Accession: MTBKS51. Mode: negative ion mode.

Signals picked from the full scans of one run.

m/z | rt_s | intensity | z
430.802 | 1115 | 5.1e0 | -
615.720 | 1116 | 8.1e0 | -
290.800 | 1116 | 7.1e0 | -
206.982 | 1117 | 2.1e1 | -
100.955 | 1117 | 1.0e1 | -
101.950 | 1117 | 7.7e0 | -
215.873 | 1117 | 4.3e0 | -
217.868 | 1118 | 2.4e1 | -
178.985 | 1118 | 1.3e1 | -
116.934 | 1118 | 1.0e1 | -
152.898 | 1118 | 1.5e1 | -
456.749 | 1118 | 8.1e0 | -
190.877 | 1119 | 9.4e0 | -
334.800 | 1119 | 1.1e1 | -
118.947 | 1119 | 5.1e0 | -
183.023 | 1120 | 1.9e1 | -
159.898 | 1120 | 1.4e1 | -
150.922 | 1120 | 9.1e0 | -
250.841 | 1120 | 6.1e0 | -
420.784 | 1121 | 1.1e1 | -
161.904 | 1121 | 9.1e0 | -
206.916 | 1121 | 7.1e0 | -
362.774 | 1121 | 5.1e0 | -
160.895 | 1121 | 1.1e1 | -
210.945 | 1121 | 4.6e0 | -
160.900 | 1122 | 1.5e1 | -
136.913 | 1122 | 9.1e0 | -
183.019 | 1122 | 1.7e1 | -
336.865 | 1122 | 1.3e1 | -
145.892 | 1122 | 5.5e0 | -
307.865 | 1123 | 2.1e1 | -
206.976 | 1123 | 2.2e1 | -
260.854 | 1123 | 5.1e0 | -
143.904 | 1125 | 5.1e0 | -
352.859 | 1126 | 1.3e1 | -
161.898 | 1126 | 8.5e0 | -
134.865 | 1126 | 5.0e0 | -
221.851 | 1126 | 4.1e0 | -
159.899 | 1128 | 1.2e1 | -
150.924 | 1128 | 6.1e0 | -
217.866 | 1129 | 2.2e1 | -
178.981 | 1129 | 1.6e1 | -
334.798 | 1129 | 1.2e1 | -
158.898 | 1129 | 1.0e1 | -
190.886 | 1129 | 5.3e0 | -
118.999 | 1129 | 1.2e1 | -
151.927 | 1129 | 6.8e0 | -
173.877 | 1130 | 2.6e1 | -
180.904 | 1130 | 8.9e0 | -
290.804 | 1130 | 6.1e0 | -
614.683 | 1130 | 5.1e0 | -
178.855 | 1131 | 5.1e0 | -
183.018 | 1131 | 1.9e1 | -
128.934 | 1131 | 1.0e1 | -
469.772 | 1131 | 1.0e1 | -
262.863 | 1132 | 2.1e1 | -
460.731 | 1132 | 5.1e0 | -
134.992 | 1132 | 1.3e1 | -
307.865 | 1132 | 1.3e1 | -
457.796 | 1132 | 6.4e0 | -
162.892 | 1133 | 1.4e1 | -
158.894 | 1134 | 7.1e0 | -
210.952 | 1135 | 9.1e0 | -
100.936 | 1135 | 9.5e0 | -
129.944 | 1135 | 5.1e0 | -
156.897 | 1136 | 1.4e1 | -
457.781 | 1136 | 5.1e0 | -
137.012 | 1137 | 4.9e1 | -
134.991 | 1137 | 1.3e1 | -
307.859 | 1137 | 1.2e1 | -
190.930 | 1138 | 3.0e1 | -
134.989 | 1138 | 1.8e1 | -
101.945 | 1138 | 5.1e0 | -
144.945 | 1139 | 5.1e0 | -
210.959 | 1139 | 5.1e0 | -
420.794 | 1140 | 7.7e0 | -
118.995 | 1140 | 9.1e0 | -
152.901 | 1141 | 1.0e1 | -
162.988 | 1142 | 1.5e1 | -
161.896 | 1142 | 1.0e1 | -
150.919 | 1142 | 8.5e0 | -
190.934 | 1142 | 3.1e1 | -
119.000 | 1142 | 1.1e1 | -
128.928 | 1142 | 5.1e0 | -
170.878 | 1142 | 5.1e0 | -
129.886 | 1143 | 5.3e0 | -
278.853 | 1143 | 4.3e0 | -
151.926 | 1144 | 5.1e0 | -
180.902 | 1145 | 7.1e0 | -
162.899 | 1145 | 2.2e1 | -
230.876 | 1146 | 5.1e0 | -
307.857 | 1147 | 1.1e1 | -
159.905 | 1147 | 1.0e1 | -
165.904 | 1147 | 6.1e0 | -
129.882 | 1147 | 5.1e0 | -
270.870 | 1148 | 4.9e0 | -
180.896 | 1149 | 7.1e0 | -
459.791 | 1149 | 5.1e0 | -
440.840 | 1149 | 5.1e0 | -
420.767 | 1150 | 4.7e0 | -
218.874 | 1150 | 1.7e1 | -
173.873 | 1151 | 2.2e1 | -
156.901 | 1151 | 1.2e1 | -
105.942 | 1152 | 1.1e1 | -
102.952 | 1153 | 3.5e1 | -
137.012 | 1153 | 5.5e1 | -
146.897 | 1154 | 6.1e0 | -
307.866 | 1154 | 1.1e1 | -
172.864 | 1154 | 6.1e0 | -
146.946 | 1155 | 2.2e1 | -
103.922 | 1155 | 2.1e1 | -
116.935 | 1155 | 1.7e1 | -
173.877 | 1156 | 1.9e1 | -
160.895 | 1156 | 1.1e1 | -
115.928 | 1156 | 8.1e0 | -
183.018 | 1156 | 1.6e1 | -
136.916 | 1156 | 6.1e0 | -
174.882 | 1157 | 1.4e1 | -
352.856 | 1157 | 1.1e1 | -
164.897 | 1157 | 8.1e0 | -
162.899 | 1158 | 1.9e1 | -
178.981 | 1158 | 1.7e1 | -
158.891 | 1158 | 5.1e0 | -
156.903 | 1159 | 1.0e1 | -
229.022 | 1159 | 5.1e0 | -
134.990 | 1159 | 1.1e1 | -
104.932 | 1160 | 5.1e0 | -
118.994 | 1161 | 1.1e1 | -
134.867 | 1162 | 7.8e0 | -
142.897 | 1163 | 5.1e0 | -
137.013 | 1163 | 4.7e1 | -
117.935 | 1163 | 7.9e0 | -
376.785 | 1164 | 5.1e0 | -
190.932 | 1165 | 1.8e1 | -
178.847 | 1165 | 7.1e0 | -
112.985 | 1167 | 7.1e0 | -
